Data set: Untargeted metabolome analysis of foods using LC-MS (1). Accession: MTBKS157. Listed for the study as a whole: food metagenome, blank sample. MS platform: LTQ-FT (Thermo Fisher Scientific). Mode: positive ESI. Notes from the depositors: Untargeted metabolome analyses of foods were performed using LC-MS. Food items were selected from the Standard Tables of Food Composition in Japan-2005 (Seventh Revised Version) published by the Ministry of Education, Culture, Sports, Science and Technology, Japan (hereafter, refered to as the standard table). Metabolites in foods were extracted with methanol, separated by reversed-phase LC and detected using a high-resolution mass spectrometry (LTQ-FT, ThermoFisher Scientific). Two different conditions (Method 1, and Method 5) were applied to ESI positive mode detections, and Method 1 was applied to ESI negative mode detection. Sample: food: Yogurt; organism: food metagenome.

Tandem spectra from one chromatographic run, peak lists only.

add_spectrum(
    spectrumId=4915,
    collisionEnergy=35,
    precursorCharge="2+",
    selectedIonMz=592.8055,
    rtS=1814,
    MZ=np.array([248.1169, 339.3108, 357.2716, 476.4605, 494.3871, 495.3933, 496.4893, 511.1296, 520.0692, 535.6601, 575.3243, 575.9814, 584.1661, 585.0800, 673.5828, 691.4093, 692.3669, 693.5606, 738.5392, 809.4809, 810.5503, 828.4763, 937.5715, 938.5192, 939.7007, 941.2910, 1038.5466, 1039.6632]),
    y=np.array([6, 4, 5, 6, 88, 27, 4, 8, 15, 6, 10, 7, 85, 21, 7, 100, 33, 4, 12, 10, 7, 9, 20, 11, 5, 6, 18, 10])
)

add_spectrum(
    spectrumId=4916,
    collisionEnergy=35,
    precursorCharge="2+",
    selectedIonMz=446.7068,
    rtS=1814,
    MZ=np.array([148.0471, 279.1027, 312.2231, 339.9873, 407.1589, 413.9941, 429.0067, 431.7618, 437.7343, 438.4550, 439.5359, 468.2538, 518.4268, 535.3214, 596.3492, 648.4726, 727.3686, 728.4240, 745.4084]),
    y=np.array([12, 4, 6, 12, 10, 3, 23, 3, 100, 8, 3, 4, 4, 27, 7, 3, 74, 7, 10])
)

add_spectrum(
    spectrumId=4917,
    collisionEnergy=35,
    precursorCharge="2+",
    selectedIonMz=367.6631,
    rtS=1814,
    MZ=np.array([130.0423, 147.0444, 231.1784, 260.2085, 358.6362, 359.3030, 457.1165, 475.2578, 504.3211, 552.2846, 560.3480, 570.2725, 588.2603, 605.2878]),
    y=np.array([9, 22, 3, 6, 39, 7, 7, 12, 6, 5, 7, 49, 100, 3])
)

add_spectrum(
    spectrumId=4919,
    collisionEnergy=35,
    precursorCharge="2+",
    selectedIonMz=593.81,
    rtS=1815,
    MZ=np.array([248.1362, 339.2971, 357.3505, 476.3040, 477.4346, 494.4019, 495.4290, 496.3297, 511.1484, 520.0341, 575.5565, 576.4053, 584.2248, 585.0718, 673.3799, 691.4249, 692.4605, 693.5256, 738.4260, 739.5323, 809.5195, 810.5549, 828.4762, 937.5280, 938.6255, 941.4819, 1038.6094, 1039.5830]),
    y=np.array([6, 5, 5, 5, 5, 100, 26, 6, 7, 14, 24, 8, 89, 17, 7, 96, 36, 7, 8, 5, 15, 7, 12, 24, 14, 7, 23, 8])
)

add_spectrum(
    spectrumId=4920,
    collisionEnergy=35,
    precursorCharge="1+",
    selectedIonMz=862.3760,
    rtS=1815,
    MZ=np.array([358.1476, 456.5002, 457.3093, 558.1188, 568.2145, 570.1530, 586.0510, 603.2962, 653.2662, 671.1593, 680.2536, 681.2019, 688.3708, 698.5120, 699.3827, 716.3681, 827.4236, 844.4693, 845.3874]),
    y=np.array([9, 3, 11, 5, 4, 5, 75, 20, 6, 3, 8, 16, 5, 57, 50, 46, 13, 100, 8])
)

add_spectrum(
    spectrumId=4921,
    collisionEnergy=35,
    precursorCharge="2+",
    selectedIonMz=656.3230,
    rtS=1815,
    MZ=np.array([340.2589, 411.3672, 455.2727, 472.3540, 496.2516, 506.3062, 524.2750, 569.5101, 605.5235, 638.5778, 639.4168, 647.9029, 648.5312, 691.4644]),
    y=np.array([5, 13, 4, 24, 6, 13, 100, 5, 5, 10, 25, 14, 8, 6])
)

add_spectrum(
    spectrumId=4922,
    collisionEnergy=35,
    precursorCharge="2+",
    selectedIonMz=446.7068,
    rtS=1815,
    MZ=np.array([147.9714, 279.1390, 312.2343, 324.8486, 340.0776, 407.2994, 428.9838, 437.7376, 438.4273, 468.1933, 518.3929, 535.3394, 596.4154, 710.3627, 727.3571, 728.4359, 745.5229]),
    y=np.array([13, 4, 4, 3, 17, 9, 25, 100, 6, 5, 5, 29, 7, 5, 72, 3, 6])
)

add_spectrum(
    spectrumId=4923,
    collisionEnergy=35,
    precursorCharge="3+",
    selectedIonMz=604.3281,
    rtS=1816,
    MZ=np.array([217.0459, 316.1974, 499.6955, 531.1769, 537.2618, 555.8329, 565.0276, 584.1174, 640.7070, 641.5175, 689.2449, 697.3549, 700.4001, 718.4258, 739.6321, 740.2485, 741.8956, 748.5563, 749.1970, 789.5719, 798.2992, 799.1243, 805.3895, 840.5162, 841.5090]),
    y=np.array([5, 3, 6, 4, 8, 6, 14, 25, 20, 4, 11, 4, 3, 3, 6, 4, 3, 40, 36, 4, 100, 25, 11, 3, 4])
)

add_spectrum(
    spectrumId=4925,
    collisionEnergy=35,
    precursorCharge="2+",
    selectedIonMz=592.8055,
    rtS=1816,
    MZ=np.array([339.2866, 429.2958, 476.4638, 494.3616, 495.3693, 511.0943, 520.0481, 535.4470, 566.5952, 575.2020, 575.9978, 584.2237, 585.0457, 673.4307, 674.3973, 691.4050, 692.5118, 693.5478, 738.4661, 739.5198, 809.4697, 810.5511, 828.5438, 937.5775, 938.6460, 941.5253, 1038.5422, 1039.6448]),
    y=np.array([4, 5, 8, 100, 19, 6, 12, 5, 5, 11, 15, 75, 14, 7, 5, 95, 36, 6, 11, 4, 10, 9, 5, 19, 12, 6, 22, 10])
)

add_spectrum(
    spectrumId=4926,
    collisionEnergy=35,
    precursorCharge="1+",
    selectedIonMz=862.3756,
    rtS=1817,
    MZ=np.array([358.2591, 456.4329, 457.2457, 474.2421, 568.2347, 570.2875, 586.0544, 588.3080, 603.3537, 633.2693, 653.2347, 663.1940, 680.3071, 681.2718, 688.3327, 698.4719, 699.3807, 716.4608, 809.2481, 826.4434, 827.2667, 844.4517, 845.3889]),
    y=np.array([8, 5, 13, 3, 8, 4, 73, 7, 21, 5, 9, 6, 11, 20, 5, 62, 54, 54, 3, 5, 5, 100, 11])
)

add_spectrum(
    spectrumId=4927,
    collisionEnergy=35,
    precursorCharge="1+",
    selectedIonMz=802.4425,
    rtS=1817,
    MZ=np.array([244.1645, 261.0099, 281.2151, 396.4168, 407.2438, 444.3342, 460.3658, 504.2845, 541.2556, 559.4029, 603.3055, 656.4859, 674.3429, 784.4762, 785.5651]),
    y=np.array([35, 3, 5, 4, 6, 4, 7, 100, 12, 78, 14, 10, 10, 11, 21])
)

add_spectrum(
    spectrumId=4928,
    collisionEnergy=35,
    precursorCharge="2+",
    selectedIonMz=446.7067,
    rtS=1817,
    MZ=np.array([147.9888, 279.1712, 340.0764, 389.2378, 407.3068, 428.8781, 437.7793, 468.1841, 517.3242, 535.3840, 596.3464, 710.3768, 727.3184, 728.4333, 745.5956]),
    y=np.array([13, 4, 10, 3, 6, 23, 100, 5, 3, 20, 10, 6, 60, 10, 4])
)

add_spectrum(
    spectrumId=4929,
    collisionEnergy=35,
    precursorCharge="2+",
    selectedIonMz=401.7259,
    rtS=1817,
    MZ=np.array([244.1281, 281.2446, 299.2083, 378.4068, 392.9133, 504.2725, 559.4121, 603.5245, 656.5196]),
    y=np.array([46, 4, 73, 5, 19, 100, 98, 5, 11])
)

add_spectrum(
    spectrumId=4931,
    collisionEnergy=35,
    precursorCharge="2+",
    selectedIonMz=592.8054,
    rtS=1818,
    MZ=np.array([248.1113, 339.2966, 357.3706, 466.4974, 476.4296, 494.3568, 495.3599, 511.1953, 520.0583, 527.1561, 535.5575, 575.5189, 584.2048, 585.0062, 673.3875, 674.5238, 691.3984, 692.4393, 693.4680, 738.5473, 809.5447, 810.5611, 828.5148, 937.5584, 938.5897, 941.4759, 1038.5815, 1039.7261]),
    y=np.array([5, 4, 4, 5, 7, 100, 22, 8, 15, 5, 6, 18, 75, 12, 7, 7, 91, 31, 6, 8, 13, 9, 8, 18, 9, 5, 14, 11])
)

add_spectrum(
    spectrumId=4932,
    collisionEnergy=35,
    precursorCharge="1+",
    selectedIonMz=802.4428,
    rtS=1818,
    MZ=np.array([244.0999, 281.1972, 460.3467, 504.2963, 531.4902, 541.4395, 559.4398, 603.3018, 656.4211, 674.4139, 784.5233, 785.4884]),
    y=np.array([34, 4, 7, 100, 4, 6, 65, 13, 6, 6, 9, 23])
)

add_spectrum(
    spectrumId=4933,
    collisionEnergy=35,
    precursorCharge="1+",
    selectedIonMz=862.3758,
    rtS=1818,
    MZ=np.array([245.1534, 358.1481, 456.4667, 457.2772, 474.3167, 558.1986, 568.2953, 570.2963, 585.4751, 586.2219, 588.2726, 603.2436, 653.3654, 680.3564, 681.2399, 688.3976, 698.4672, 699.2847, 716.3126, 826.4409, 827.3005, 844.4561, 845.4702]),
    y=np.array([4, 5, 4, 10, 3, 4, 6, 4, 16, 46, 4, 14, 7, 9, 16, 4, 52, 42, 50, 6, 7, 100, 9])
)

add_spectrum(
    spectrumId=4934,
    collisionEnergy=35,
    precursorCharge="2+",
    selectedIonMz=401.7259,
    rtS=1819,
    MZ=np.array([244.1945, 281.3385, 299.2183, 378.4230, 392.9811, 504.2789, 559.3856, 603.3985, 656.5270]),
    y=np.array([44, 4, 76, 3, 16, 100, 99, 6, 11])
)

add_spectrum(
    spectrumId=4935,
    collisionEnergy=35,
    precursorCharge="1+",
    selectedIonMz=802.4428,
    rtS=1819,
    MZ=np.array([244.0899, 245.2570, 281.2156, 407.2765, 460.3436, 504.2636, 505.3373, 541.2969, 542.4981, 559.4186, 560.4193, 603.3630, 604.4656, 656.4943, 657.4274, 674.3531, 767.5703, 784.5010, 785.4764, 786.4377]),
    y=np.array([45, 4, 4, 6, 7, 100, 25, 9, 4, 68, 20, 17, 6, 9, 3, 9, 4, 9, 25, 10])
)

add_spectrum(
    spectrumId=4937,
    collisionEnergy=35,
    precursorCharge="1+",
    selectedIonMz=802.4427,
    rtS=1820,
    MZ=np.array([244.0917, 281.2040, 407.1953, 460.4631, 504.3405, 541.3326, 559.4579, 603.3384, 656.2980, 674.1142, 784.6721, 785.5961]),
    y=np.array([34, 5, 4, 7, 100, 14, 69, 12, 5, 7, 14, 18])
)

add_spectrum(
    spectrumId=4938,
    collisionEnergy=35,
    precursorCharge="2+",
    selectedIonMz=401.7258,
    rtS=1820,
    MZ=np.array([244.2132, 281.1916, 299.2120, 378.4117, 392.9461, 504.2251, 559.3712, 603.4505, 656.4771]),
    y=np.array([50, 6, 61, 3, 10, 100, 96, 5, 11])
)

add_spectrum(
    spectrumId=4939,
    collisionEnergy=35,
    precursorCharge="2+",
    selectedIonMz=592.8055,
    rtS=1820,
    MZ=np.array([248.1680, 339.2353, 357.2833, 447.2205, 476.3046, 494.3704, 495.3814, 511.1158, 520.0364, 535.6584, 575.6010, 576.5428, 583.9174, 584.5394, 673.4280, 691.3985, 692.3989, 738.4387, 739.5184, 809.4681, 810.4976, 828.5255, 937.5373, 938.5769, 941.5768, 1020.5732, 1038.6191, 1039.6753]),
    y=np.array([8, 6, 6, 5, 4, 97, 22, 7, 10, 6, 23, 4, 36, 43, 6, 100, 36, 10, 6, 11, 9, 11, 24, 8, 5, 5, 19, 7])
)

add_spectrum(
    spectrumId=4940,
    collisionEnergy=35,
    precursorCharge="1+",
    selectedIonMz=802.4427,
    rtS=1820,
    MZ=np.array([244.1974, 261.0963, 407.4933, 444.4256, 460.3821, 504.2817, 505.3506, 541.3558, 542.3889, 559.4128, 560.4962, 603.3369, 604.5140, 656.4505, 674.3655, 784.4597, 785.4835, 786.5189]),
    y=np.array([46, 4, 3, 4, 7, 100, 25, 9, 5, 75, 20, 17, 4, 7, 6, 11, 25, 6])
)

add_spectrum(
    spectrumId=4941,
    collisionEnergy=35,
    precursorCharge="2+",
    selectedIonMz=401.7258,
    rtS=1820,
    MZ=np.array([244.1310, 245.1777, 281.2104, 299.2418, 300.2609, 393.0648, 504.2851, 505.2792, 559.3862, 560.4801, 603.3694, 656.4989]),
    y=np.array([46, 4, 3, 75, 9, 13, 100, 22, 80, 24, 4, 11])
)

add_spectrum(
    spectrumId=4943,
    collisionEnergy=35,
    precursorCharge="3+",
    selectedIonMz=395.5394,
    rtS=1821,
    MZ=np.array([337.3120, 351.3657, 378.1564, 383.8988, 469.4937, 489.3455, 494.3566, 510.7502, 519.8306]),
    y=np.array([5, 3, 4, 100, 6, 4, 4, 5, 14])
)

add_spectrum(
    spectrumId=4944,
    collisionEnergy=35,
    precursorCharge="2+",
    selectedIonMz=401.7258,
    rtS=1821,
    MZ=np.array([244.1558, 245.2408, 281.3366, 299.1796, 300.3209, 393.0886, 504.2845, 505.2438, 559.3998, 560.4589, 603.3912, 656.4549]),
    y=np.array([44, 5, 3, 74, 7, 9, 100, 22, 81, 22, 5, 10])
)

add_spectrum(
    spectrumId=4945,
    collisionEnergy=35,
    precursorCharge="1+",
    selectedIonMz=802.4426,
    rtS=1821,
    MZ=np.array([244.1105, 245.1081, 281.2972, 407.2425, 460.3409, 504.2814, 505.2684, 541.4178, 542.3713, 559.4431, 560.3732, 603.3965, 604.4092, 656.4777, 657.5572, 674.3350, 784.6933, 785.5201, 786.6129]),
    y=np.array([38, 3, 5, 4, 5, 100, 19, 9, 4, 81, 25, 16, 4, 7, 3, 6, 12, 20, 6])
)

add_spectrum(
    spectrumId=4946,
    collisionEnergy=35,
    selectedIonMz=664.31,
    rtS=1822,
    MZ=np.array([216.1231, 231.1426, 303.1869, 347.3138, 399.2980, 416.2653, 417.3776, 428.2261, 434.2973, 446.2167, 480.3076, 497.2695, 498.2308, 500.2823, 509.4106, 515.2759, 516.2621, 533.2405, 610.3679, 611.2732, 628.3403, 629.3905, 646.3724, 647.3745]),
    y=np.array([8, 12, 5, 4, 3, 17, 3, 26, 27, 30, 7, 13, 5, 5, 46, 31, 7, 65, 8, 4, 19, 6, 100, 7])
)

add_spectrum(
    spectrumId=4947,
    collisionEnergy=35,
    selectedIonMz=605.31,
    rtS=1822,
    MZ=np.array([217.2047, 300.0353, 316.1454, 324.0266, 341.1651, 371.1270, 387.2377, 399.3265, 435.1897, 442.1651, 452.1843, 453.1817, 460.2490, 470.1839, 488.2305, 499.8558, 531.4748, 537.3681, 551.2423, 555.7526, 564.9323, 569.3543, 584.1057, 587.2892]),
    y=np.array([5, 4, 4, 5, 4, 3, 10, 3, 11, 4, 16, 11, 9, 100, 69, 5, 4, 3, 5, 6, 8, 61, 21, 35])
)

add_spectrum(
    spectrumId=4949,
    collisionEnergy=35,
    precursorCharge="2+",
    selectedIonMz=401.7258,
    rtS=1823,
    MZ=np.array([244.1564, 245.2516, 281.2288, 299.2121, 300.2286, 392.9977, 504.2905, 505.3866, 559.3701, 560.4648, 603.3736, 656.4189]),
    y=np.array([52, 3, 4, 78, 10, 12, 100, 21, 80, 24, 4, 8])
)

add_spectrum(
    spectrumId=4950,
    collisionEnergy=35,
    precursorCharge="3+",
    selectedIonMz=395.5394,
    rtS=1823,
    MZ=np.array([337.3034, 346.6268, 351.3563, 374.6513, 378.1675, 383.9350, 469.3490, 489.3498, 494.3773, 510.8108, 519.9225]),
    y=np.array([6, 3, 3, 4, 7, 100, 3, 5, 3, 6, 15])
)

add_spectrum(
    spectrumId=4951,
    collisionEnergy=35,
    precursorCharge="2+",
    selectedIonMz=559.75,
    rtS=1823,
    MZ=np.array([260.1497, 385.2770, 486.5731, 504.2335, 541.6113, 542.3226, 597.3630, 615.3795, 700.9899, 730.2750, 734.4373, 841.3347, 859.3406, 954.5046, 955.4721, 972.3895]),
    y=np.array([4, 3, 12, 16, 11, 7, 3, 25, 5, 10, 6, 3, 26, 18, 8, 100])
)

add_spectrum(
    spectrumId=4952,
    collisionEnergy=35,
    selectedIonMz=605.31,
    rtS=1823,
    MZ=np.array([217.1371, 296.0905, 300.1829, 341.2260, 387.2844, 435.2734, 442.1920, 452.0809, 453.1735, 460.0650, 470.2660, 488.2546, 499.3813, 537.3653, 551.3248, 559.3707, 565.1567, 569.3544, 583.3897, 584.0248, 584.6880, 586.8251, 587.4301]),
    y=np.array([3, 3, 3, 5, 8, 11, 6, 16, 9, 6, 100, 70, 5, 8, 4, 3, 6, 61, 4, 15, 5, 6, 37])
)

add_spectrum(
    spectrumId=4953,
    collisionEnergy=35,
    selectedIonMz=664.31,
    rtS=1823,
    MZ=np.array([216.0670, 231.0592, 303.0897, 310.9937, 318.2075, 329.3143, 347.1532, 399.2511, 416.2725, 428.2807, 434.2944, 446.1703, 480.3427, 497.1920, 498.1984, 509.3503, 515.2017, 516.3311, 533.2441, 610.2060, 628.2569, 629.4564, 646.3782, 647.3809]),
    y=np.array([7, 12, 3, 4, 4, 3, 5, 4, 18, 23, 30, 34, 5, 13, 8, 44, 29, 10, 67, 7, 21, 8, 100, 9])
)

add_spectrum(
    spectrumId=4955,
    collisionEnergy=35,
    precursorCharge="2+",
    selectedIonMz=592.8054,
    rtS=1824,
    MZ=np.array([248.1570, 339.3168, 357.2841, 358.2578, 429.4095, 476.2532, 477.3590, 494.3467, 495.3641, 519.9572, 575.2014, 575.8786, 584.1063, 584.8845, 673.4285, 674.3760, 691.3775, 692.5031, 738.4589, 809.4753, 810.5876, 828.4809, 937.5285, 938.6838, 941.5061, 1020.6475, 1038.5389, 1039.6292]),
    y=np.array([5, 4, 5, 4, 4, 8, 4, 98, 21, 11, 17, 11, 60, 11, 8, 5, 100, 28, 13, 10, 10, 7, 27, 8, 5, 4, 19, 8])
)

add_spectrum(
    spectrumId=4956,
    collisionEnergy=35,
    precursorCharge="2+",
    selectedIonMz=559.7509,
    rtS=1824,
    MZ=np.array([260.1743, 486.5698, 504.2889, 541.6251, 542.3943, 550.8275, 615.3664, 730.3279, 734.3737, 841.5298, 859.3179, 954.4562, 955.4139, 972.4270, 973.3132]),
    y=np.array([4, 12, 17, 10, 6, 3, 23, 13, 6, 4, 28, 18, 10, 100, 4])
)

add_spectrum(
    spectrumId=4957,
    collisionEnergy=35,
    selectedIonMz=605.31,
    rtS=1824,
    MZ=np.array([217.0524, 300.2211, 316.2196, 324.0816, 341.2875, 387.2325, 399.2915, 417.2434, 435.2747, 442.1946, 452.1774, 453.1226, 460.2909, 470.1860, 488.2107, 499.6522, 537.3552, 551.2619, 555.5612, 564.8380, 565.8052, 569.2610, 583.3660, 584.2062, 587.2951]),
    y=np.array([4, 4, 3, 4, 3, 7, 4, 6, 11, 5, 17, 8, 7, 100, 69, 5, 4, 6, 5, 9, 4, 61, 4, 14, 41])
)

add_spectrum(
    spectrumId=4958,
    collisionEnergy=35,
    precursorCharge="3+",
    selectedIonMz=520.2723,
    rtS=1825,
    MZ=np.array([462.4070, 471.6730, 500.9203, 602.0115, 707.1118]),
    y=np.array([7, 7, 5, 15, 100])
)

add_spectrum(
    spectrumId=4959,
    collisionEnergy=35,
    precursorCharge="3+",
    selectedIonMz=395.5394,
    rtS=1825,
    MZ=np.array([337.2945, 374.3121, 378.2075, 383.9602, 469.3936, 489.3562, 494.4648, 511.0314, 519.8343]),
    y=np.array([5, 5, 6, 100, 5, 9, 4, 6, 16])
)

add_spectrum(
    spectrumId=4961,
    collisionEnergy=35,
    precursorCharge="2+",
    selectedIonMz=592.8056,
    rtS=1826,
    MZ=np.array([248.1448, 339.3058, 357.2775, 466.4829, 476.4336, 494.3455, 495.4329, 511.0724, 519.9759, 527.1649, 535.5063, 575.5587, 584.1575, 673.4500, 674.4680, 691.4362, 692.4933, 738.4797, 739.6010, 809.4955, 810.5776, 828.5508, 937.5377, 938.6009, 941.5818, 1020.5486, 1038.5616, 1039.6016]),
    y=np.array([5, 3, 4, 4, 4, 99, 18, 5, 10, 3, 7, 19, 72, 10, 6, 100, 28, 11, 5, 11, 7, 8, 21, 11, 6, 4, 19, 9])
)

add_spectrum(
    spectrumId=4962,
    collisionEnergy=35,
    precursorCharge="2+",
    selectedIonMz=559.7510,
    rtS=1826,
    MZ=np.array([260.1509, 486.5079, 504.2859, 541.7328, 542.3707, 550.7459, 615.2857, 700.8079, 730.4446, 734.3809, 841.4456, 859.3348, 954.4919, 955.4577, 972.4480]),
    y=np.array([6, 13, 16, 9, 6, 4, 21, 4, 10, 5, 5, 32, 18, 7, 100])
)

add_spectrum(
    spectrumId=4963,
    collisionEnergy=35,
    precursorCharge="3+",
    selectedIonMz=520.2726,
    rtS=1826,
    MZ=np.array([462.4033, 471.7711, 500.9524, 602.0210, 707.1317]),
    y=np.array([10, 9, 4, 14, 100])
)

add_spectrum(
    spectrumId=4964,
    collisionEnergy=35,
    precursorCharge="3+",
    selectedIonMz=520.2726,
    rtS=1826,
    MZ=np.array([462.4869, 471.7376, 500.9484, 602.1222, 707.1854, 708.0256]),
    y=np.array([9, 10, 4, 15, 100, 5])
)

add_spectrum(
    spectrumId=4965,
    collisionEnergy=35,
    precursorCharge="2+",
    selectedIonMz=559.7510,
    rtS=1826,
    MZ=np.array([260.1659, 385.2742, 486.0980, 486.9012, 504.2655, 542.0184, 542.8683, 550.7679, 615.3057, 616.3715, 730.3994, 734.3118, 841.4278, 842.4138, 859.3720, 860.4299, 954.5036, 955.4973, 972.4146, 973.4731]),
    y=np.array([8, 3, 4, 17, 15, 10, 3, 10, 24, 7, 8, 6, 7, 4, 33, 7, 13, 15, 100, 37])
)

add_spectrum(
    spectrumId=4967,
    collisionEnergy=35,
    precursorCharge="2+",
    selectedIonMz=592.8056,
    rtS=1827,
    MZ=np.array([248.0914, 339.2289, 476.4128, 494.3552, 495.4050, 502.3361, 511.0986, 520.0378, 527.4445, 535.5152, 575.0837, 575.7966, 584.1587, 584.9412, 673.4252, 674.4620, 691.4412, 692.5032, 738.4359, 739.5746, 809.4980, 810.5823, 828.4809, 937.5762, 938.7280, 941.5912, 1038.5642, 1039.6592]),
    y=np.array([6, 4, 6, 98, 20, 4, 7, 10, 4, 4, 6, 12, 59, 5, 8, 6, 100, 21, 10, 4, 13, 8, 8, 21, 6, 4, 18, 10])
)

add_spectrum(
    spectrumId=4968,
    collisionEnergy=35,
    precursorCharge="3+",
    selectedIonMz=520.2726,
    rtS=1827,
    MZ=np.array([462.4158, 471.6896, 500.9604, 601.9976, 707.1132]),
    y=np.array([8, 7, 4, 16, 100])
)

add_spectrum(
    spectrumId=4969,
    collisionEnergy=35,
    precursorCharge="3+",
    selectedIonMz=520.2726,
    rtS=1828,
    MZ=np.array([462.4718, 471.8149, 501.0295, 602.0908, 707.2112, 708.0649]),
    y=np.array([8, 9, 5, 15, 100, 3])
)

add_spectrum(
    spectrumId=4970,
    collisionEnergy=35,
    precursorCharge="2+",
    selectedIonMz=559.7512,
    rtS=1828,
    MZ=np.array([260.2135, 385.2802, 389.2386, 486.5408, 504.2318, 505.2363, 541.6615, 542.5486, 550.9516, 615.3265, 616.2387, 633.2828, 730.3030, 734.3019, 841.4612, 859.3652, 860.4466, 954.4829, 955.4529, 972.4265, 973.5190]),
    y=np.array([7, 3, 3, 15, 15, 3, 5, 8, 8, 23, 5, 3, 8, 7, 4, 30, 9, 15, 12, 100, 35])
)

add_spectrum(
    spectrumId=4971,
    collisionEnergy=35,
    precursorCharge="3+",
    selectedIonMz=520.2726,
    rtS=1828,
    MZ=np.array([357.3104, 462.5772, 471.9478, 501.0557, 601.9184, 602.6043, 707.2416, 708.0812]),
    y=np.array([3, 9, 9, 5, 10, 6, 100, 16])
)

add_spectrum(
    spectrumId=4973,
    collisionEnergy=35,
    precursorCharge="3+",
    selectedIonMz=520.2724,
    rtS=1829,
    MZ=np.array([462.4745, 471.7578, 500.9634, 601.9501, 602.6062, 707.1625, 708.0877]),
    y=np.array([7, 9, 5, 11, 5, 100, 4])
)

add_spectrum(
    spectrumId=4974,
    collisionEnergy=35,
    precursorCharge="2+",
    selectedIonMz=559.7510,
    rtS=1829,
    MZ=np.array([260.1164, 385.2509, 389.1945, 486.5468, 504.2597, 542.0076, 550.7955, 615.3251, 616.3093, 633.3651, 730.3709, 734.2648, 841.4443, 859.3891, 860.3552, 954.5205, 955.3932, 972.4257, 973.5151]),
    y=np.array([6, 3, 4, 15, 18, 9, 4, 23, 6, 3, 8, 7, 6, 25, 8, 16, 12, 100, 33])
)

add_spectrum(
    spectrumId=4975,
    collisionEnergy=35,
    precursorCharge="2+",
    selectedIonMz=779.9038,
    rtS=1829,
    MZ=np.array([299.1725, 500.8342, 630.9346, 631.5666, 675.2301, 680.5388, 693.0869, 707.0237, 707.6918, 739.4019, 748.1841, 771.3051, 936.5444, 1000.5476, 1001.5700, 1055.6687, 1196.7283, 1197.8473, 1202.5508, 1260.6869, 1261.7642]),
    y=np.array([3, 4, 8, 4, 5, 9, 4, 26, 7, 8, 100, 8, 3, 11, 4, 10, 9, 5, 6, 34, 14])
)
